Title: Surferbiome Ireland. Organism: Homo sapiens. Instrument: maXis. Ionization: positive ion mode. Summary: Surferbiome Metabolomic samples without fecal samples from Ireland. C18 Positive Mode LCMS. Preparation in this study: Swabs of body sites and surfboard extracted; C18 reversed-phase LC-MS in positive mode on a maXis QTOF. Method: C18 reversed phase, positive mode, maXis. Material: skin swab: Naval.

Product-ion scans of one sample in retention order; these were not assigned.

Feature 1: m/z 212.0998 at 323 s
89.965|10
105.032|37
106.041|11
119.050|8
149.037|8
149.060|100
150.065|12
150.087|9
151.065|9
151.104|11
177.117|9
178.099|11
183.157|7
195.068|11

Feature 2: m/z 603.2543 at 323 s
207.103|38
223.100|43
233.082|40
262.112|43
285.134|39
293.141|36
309.827|38
324.977|43
337.105|91
338.104|100
365.136|99
433.034|35
454.018|38
555.055|38

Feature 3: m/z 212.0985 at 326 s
105.034|68
109.101|13
135.012|9
135.119|12
149.060|100
150.064|22
151.072|14
153.119|10
155.111|11
167.068|8
167.109|12
190.108|16
195.152|13
212.096|11

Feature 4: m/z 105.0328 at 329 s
90.018|26
95.049|17
105.032|100

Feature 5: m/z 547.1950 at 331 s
172.076|4
192.895|2
199.255|2
233.078|15
233.111|2
235.086|3
335.665|3
337.106|100
338.107|14
339.111|5
340.113|3
365.138|3
471.153|3
487.016|2

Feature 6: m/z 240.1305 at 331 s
81.068|21
105.035|38
109.101|44
123.083|19
163.074|100
181.112|32
182.084|41
199.064|54
205.188|36
208.129|23
223.136|31
223.166|20

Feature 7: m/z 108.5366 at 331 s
87.002|55
97.514|60
98.510|100
102.540|5

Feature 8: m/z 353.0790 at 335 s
163.071|44
170.949|52
181.123|46
211.102|52
218.082|44
256.042|41
270.183|39
285.107|47
294.313|38
304.116|48
311.176|39
336.257|53
351.213|100
353.080|83

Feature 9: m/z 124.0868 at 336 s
82.024|14
97.102|18
100.031|21
124.087|100

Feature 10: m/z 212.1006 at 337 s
95.051|11
95.084|9
105.033|44
126.054|12
136.053|15
149.060|100
150.060|13
151.114|11
152.010|10
165.128|11
167.062|16
187.982|14
194.982|7
195.127|9

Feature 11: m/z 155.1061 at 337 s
95.086|75
126.060|49
132.042|58
137.094|30
137.131|57
139.075|51
155.107|100

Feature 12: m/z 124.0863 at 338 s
94.028|20
107.061|23
107.084|19
109.035|13
124.087|100

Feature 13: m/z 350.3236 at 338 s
107.072|32
109.105|32
151.098|100
184.224|29
198.101|21
233.082|18
257.064|38
260.011|21
265.110|29
311.204|30
328.167|37
333.220|26
333.296|91
333.703|7

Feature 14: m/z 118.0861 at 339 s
96.008|14
118.087|100

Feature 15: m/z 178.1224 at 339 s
95.086|33
128.949|17
147.041|23
155.061|22
173.050|27
178.125|100

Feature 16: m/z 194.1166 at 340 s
117.091|43
135.042|40
136.074|51
151.075|44
154.965|44
167.062|48
173.063|66
183.081|56
194.115|100

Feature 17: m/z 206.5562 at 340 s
105.035|100
106.962|84
121.928|10
143.100|79
147.077|69
149.090|55
153.151|53
162.110|85
165.123|81
171.100|98
188.091|98
195.049|79
200.072|81
204.053|89

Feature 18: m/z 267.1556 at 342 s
99.045|26
119.906|20
131.998|33
151.828|34
172.084|25
173.103|21
177.090|28
203.061|20
205.154|24
207.137|18
228.101|22
249.154|18
251.104|19
267.154|100

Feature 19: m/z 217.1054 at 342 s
98.063|6
105.036|100
107.997|19
133.099|61
140.113|40
151.938|55
183.070|59
183.100|53
193.047|53
195.043|71
197.011|51
199.072|36
207.066|52
215.024|33

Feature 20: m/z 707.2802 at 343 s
117.076|12
157.125|12
177.109|11
219.131|9
272.744|10
335.077|11
337.110|12
338.111|12
365.135|100
366.138|21
409.051|10
478.869|10
496.095|9
496.653|9

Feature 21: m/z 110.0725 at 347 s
79.019|78
87.004|100
97.030|61
99.010|67
110.071|52

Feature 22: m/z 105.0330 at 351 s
92.019|31
105.032|100

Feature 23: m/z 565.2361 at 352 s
117.116|45
226.956|61
251.125|85
254.068|45
257.106|50
323.170|50
337.105|63
339.128|62
365.144|100
366.144|84
449.957|50
465.132|45
501.280|50
544.999|48

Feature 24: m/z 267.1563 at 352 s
109.103|34
131.084|23
141.096|34
155.093|26
167.106|28
173.022|36
209.122|29
220.097|27
249.190|17
251.137|22
251.170|28
251.214|33
251.274|7
267.158|100

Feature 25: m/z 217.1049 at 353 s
82.024|38
97.063|44
105.035|34
105.080|37
141.089|47
151.936|38
160.988|32
183.103|60
197.008|29
199.095|60
199.999|29
201.109|34
215.019|37
217.107|100

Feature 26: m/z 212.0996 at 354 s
105.033|76
105.053|12
109.892|7
111.905|15
149.060|100
150.063|33
169.150|9
169.896|4
176.977|7
177.127|9
189.079|14
192.879|8
199.059|4
212.097|12

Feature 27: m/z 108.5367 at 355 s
86.110|11
95.012|100

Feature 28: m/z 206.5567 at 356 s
105.034|94
148.084|70
149.073|97
149.095|76
165.115|80
179.213|47
185.778|73
197.955|100

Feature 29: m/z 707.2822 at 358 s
217.041|12
245.946|14
320.353|12
337.113|20
338.100|18
365.136|100
366.142|17
366.170|18
394.936|14
395.067|15
398.190|12
409.032|13
409.084|16
591.131|14

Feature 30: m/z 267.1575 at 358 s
85.099|48
94.863|52
101.979|17
135.116|59
149.092|37
151.148|52
203.081|49
210.911|43
249.146|38
251.123|54
253.751|23
267.154|100
